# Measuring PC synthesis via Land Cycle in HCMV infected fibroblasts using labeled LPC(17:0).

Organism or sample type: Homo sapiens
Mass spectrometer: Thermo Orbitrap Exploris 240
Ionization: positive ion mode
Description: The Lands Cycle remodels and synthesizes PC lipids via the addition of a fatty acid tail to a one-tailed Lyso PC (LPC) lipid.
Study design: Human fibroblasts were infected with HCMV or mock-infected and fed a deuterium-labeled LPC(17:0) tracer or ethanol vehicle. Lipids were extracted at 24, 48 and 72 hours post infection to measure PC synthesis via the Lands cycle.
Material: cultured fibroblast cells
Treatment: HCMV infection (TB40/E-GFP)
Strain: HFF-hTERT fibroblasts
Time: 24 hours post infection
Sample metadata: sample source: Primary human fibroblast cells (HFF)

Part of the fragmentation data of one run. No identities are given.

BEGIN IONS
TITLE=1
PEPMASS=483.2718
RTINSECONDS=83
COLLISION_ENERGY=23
109.1363 58
228.9651 100
344.1670 62
414.1691 63
END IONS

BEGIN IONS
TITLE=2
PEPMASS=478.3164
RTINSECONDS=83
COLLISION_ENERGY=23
62.9931 43
92.8769 33
114.0544 35
120.9495 34
157.8800 34
228.9683 100
END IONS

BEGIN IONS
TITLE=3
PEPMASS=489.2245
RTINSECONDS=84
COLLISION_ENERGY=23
56.0684 5
80.0697 4
80.9480 6
170.8549 4
202.0894 8
228.9633 5
291.0456 5
489.2248 100
END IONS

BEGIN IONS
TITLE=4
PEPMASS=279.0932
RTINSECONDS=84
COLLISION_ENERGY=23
63.9392 7
94.0104 6
123.9540 7
203.0850 32
279.0932 100
END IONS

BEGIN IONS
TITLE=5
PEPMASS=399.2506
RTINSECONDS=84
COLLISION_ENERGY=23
51.9069 14
184.1236 14
211.2573 15
228.9660 100
307.7685 16
327.1577 15
END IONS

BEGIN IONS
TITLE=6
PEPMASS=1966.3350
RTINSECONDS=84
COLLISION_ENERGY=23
178.4648 90
213.7119 88
280.5406 79
326.1053 86
413.0384 95
724.1097 92
983.1504 100
1080.1184 86
1758.0608 95
END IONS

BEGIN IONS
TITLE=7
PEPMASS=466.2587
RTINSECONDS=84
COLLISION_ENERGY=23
59.9427 89
139.8260 93
305.0451 100
310.7465 99
311.8947 89
348.0411 88
375.1938 92
384.7050 94
464.4352 94
END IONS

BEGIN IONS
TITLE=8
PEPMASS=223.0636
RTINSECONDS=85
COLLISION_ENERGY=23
53.9923 16
92.8882 15
164.9206 23
223.0636 100
END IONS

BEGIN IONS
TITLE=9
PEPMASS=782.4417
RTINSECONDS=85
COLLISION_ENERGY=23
254.8239 19
256.8210 30
314.7795 21
316.7770 10
372.7380 33
374.7351 25
428.7007 15
430.6967 84
432.6937 100
434.6906 30
488.6552 44
490.6522 75
546.6145 31
548.6105 75
550.6071 43
606.5689 28
608.5659 31
666.5256 10
END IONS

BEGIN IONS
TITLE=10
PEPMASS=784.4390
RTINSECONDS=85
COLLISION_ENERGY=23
256.8206 32
258.8179 16
314.7798 14
316.7753 13
372.7387 23
374.7344 29
376.7316 13
430.6964 44
432.6934 100
434.6902 64
488.6564 15
490.6519 62
548.6108 46
550.6075 74
552.6046 29
606.5703 12
608.5655 30
610.5630 20
END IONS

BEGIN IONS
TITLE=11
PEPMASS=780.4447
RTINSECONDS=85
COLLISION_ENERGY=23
254.8235 22
256.8203 23
312.7827 11
314.7795 17
370.7411 17
372.7379 31
374.7345 12
428.6995 36
430.6963 100
432.6933 52
486.6598 16
488.6550 65
490.6519 51
546.6139 61
548.6104 65
604.5709 17
606.5687 34
664.5264 11
END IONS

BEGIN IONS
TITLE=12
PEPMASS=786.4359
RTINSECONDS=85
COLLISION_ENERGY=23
256.8206 23
258.8181 18
316.7764 14
372.7387 16
374.7348 35
376.7314 20
430.6971 19
432.6938 78
434.6901 100
436.6876 33
490.6516 35
548.6108 19
550.6080 57
552.6044 63
554.5985 18
608.5654 15
610.5623 30
612.5590 13
END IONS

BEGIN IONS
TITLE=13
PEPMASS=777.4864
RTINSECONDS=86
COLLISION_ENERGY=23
98.1169 14
254.8239 33
256.8210 28
333.8350 15
364.8497 14
370.7415 19
428.6993 62
430.6968 100
486.6584 33
488.6553 64
544.6180 24
546.6132 80
604.5719 47
732.7193 16
741.1824 15
END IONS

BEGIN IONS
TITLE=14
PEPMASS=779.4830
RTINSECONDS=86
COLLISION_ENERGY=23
228.9653 22
254.8239 19
256.8211 19
312.7825 14
314.7796 25
370.7404 14
372.7378 25
374.7346 14
428.7004 34
430.6966 100
432.6931 53
486.6581 16
488.6544 64
490.6509 24
546.6120 51
548.6115 52
604.5704 14
606.5695 28
END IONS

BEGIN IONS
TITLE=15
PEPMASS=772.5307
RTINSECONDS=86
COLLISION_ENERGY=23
87.9626 74
100.9332 89
184.9322 90
228.9619 81
281.0624 87
370.0681 79
422.6826 79
462.4922 85
478.1801 100
723.5952 99
END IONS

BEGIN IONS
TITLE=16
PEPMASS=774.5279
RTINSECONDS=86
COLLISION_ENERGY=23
226.9098 43
228.9686 80
278.0667 46
307.9211 50
379.2953 48
424.6793 100
540.6009 49
542.5896 58
584.1487 40
618.8978 50
635.5726 49
END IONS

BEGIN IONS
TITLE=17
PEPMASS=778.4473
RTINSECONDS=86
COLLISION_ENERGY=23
196.8654 9
198.8628 4
254.8235 32
256.8199 14
312.7814 15
314.7797 10
370.7406 29
372.7377 23
428.6997 75
428.7341 4
430.6965 100
486.6590 45
488.6549 76
544.6168 36
546.6136 77
602.5763 11
604.5727 38
662.5292 11
END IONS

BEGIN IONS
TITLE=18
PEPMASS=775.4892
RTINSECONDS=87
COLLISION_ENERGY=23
129.9400 34
146.0182 29
187.0299 32
202.0893 55
228.9558 37
228.9690 100
341.3375 28
397.8562 35
428.7004 65
486.6580 48
639.8081 35
708.1407 31
END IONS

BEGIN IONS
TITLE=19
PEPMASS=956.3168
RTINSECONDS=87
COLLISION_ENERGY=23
254.8244 15
430.6969 37
432.6937 21
488.6554 27
490.6532 30
546.6142 58
548.6102 64
550.6077 23
604.5726 27
606.5693 46
608.5666 29
662.5319 35
664.5276 100
666.5234 43
722.4844 21
724.4800 21
780.4435 32
782.4402 36
END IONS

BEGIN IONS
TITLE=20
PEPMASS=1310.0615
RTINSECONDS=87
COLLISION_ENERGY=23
202.0892 2
228.9583 3
664.5255 2
666.5253 5
668.5198 3
778.4450 8
780.4437 37
782.4404 92
784.4373 100
786.4341 46
788.4302 6
956.3173 6
958.3136 18
960.3087 14
962.3020 6
1016.2712 4
1018.2707 5
END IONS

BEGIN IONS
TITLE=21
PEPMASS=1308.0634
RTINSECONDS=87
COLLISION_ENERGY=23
664.5280 4
666.5276 4
778.4473 13
780.4435 62
782.4407 100
784.4377 62
786.4344 14
954.3153 3
956.3176 11
958.3141 16
960.3130 6
1014.2760 2
1016.2701 3
END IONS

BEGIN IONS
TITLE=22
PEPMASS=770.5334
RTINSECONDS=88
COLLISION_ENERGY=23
92.9370 51
129.0473 40
193.8052 48
202.0894 87
228.9598 100
228.9744 81
418.6883 44
538.5712 56
633.9224 41
END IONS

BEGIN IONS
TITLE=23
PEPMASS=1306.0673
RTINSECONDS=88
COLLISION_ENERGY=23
662.5302 3
664.5256 5
666.5251 3
722.4847 2
776.4467 5
778.4465 39
780.4436 100
782.4408 86
784.4380 29
786.4368 4
788.4327 2
954.3188 9
956.3171 17
958.3128 11
1014.2737 5
1016.2697 3
END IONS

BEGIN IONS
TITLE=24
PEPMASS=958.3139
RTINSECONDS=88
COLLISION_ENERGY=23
256.8214 18
430.6965 32
432.6929 44
434.6930 18
488.6560 33
490.6523 45
492.6505 18
546.6139 36
548.6109 86
550.6077 80
606.5676 52
608.5664 63
664.5261 54
666.5240 100
668.5223 34
724.4843 33
782.4459 36
784.4388 31
END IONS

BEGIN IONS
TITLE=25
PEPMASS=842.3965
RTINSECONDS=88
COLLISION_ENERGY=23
196.8648 29
254.8238 39
256.8216 68
258.8184 41
374.7343 31
430.6953 31
432.6947 40
490.6535 67
492.6514 47
546.6140 25
548.6115 63
550.6073 75
608.5656 39
666.5259 25
780.4424 54
782.4403 67
784.4366 100
786.4340 79
END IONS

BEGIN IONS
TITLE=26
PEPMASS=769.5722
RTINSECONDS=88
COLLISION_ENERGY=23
228.9698 100
317.7151 36
367.2428 36
527.7151 39
556.2964 34
725.7642 42
END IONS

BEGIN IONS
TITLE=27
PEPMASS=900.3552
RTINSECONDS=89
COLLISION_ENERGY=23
198.8624 19
228.9687 26
256.8220 24
430.6970 35
432.6942 36
434.6907 27
488.6558 29
490.6522 48
492.6504 26
546.6155 26
548.6099 100
550.6076 78
606.5686 24
608.5656 41
666.5238 34
780.4486 21
782.4402 29
784.4402 46
END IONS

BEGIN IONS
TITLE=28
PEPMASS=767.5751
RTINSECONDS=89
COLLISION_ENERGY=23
99.8820 38
138.9585 36
183.9767 38
189.9021 32
202.0893 65
228.9571 70
228.9715 100
234.0867 34
457.8234 37
547.1252 35
746.3187 36
END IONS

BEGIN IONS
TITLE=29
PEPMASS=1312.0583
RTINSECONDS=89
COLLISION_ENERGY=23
202.0893 3
228.9681 3
666.5248 5
668.5226 5
778.4475 3
780.4432 16
782.4413 60
784.4381 100
786.4352 78
788.4318 20
790.4292 3
956.3159 3
958.3137 10
960.3104 14
962.3116 12
964.3052 2
1018.2718 4
1020.2659 4
END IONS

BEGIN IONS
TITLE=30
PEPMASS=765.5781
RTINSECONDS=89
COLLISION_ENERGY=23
112.9159 43
123.9601 47
202.0893 89
228.9693 100
END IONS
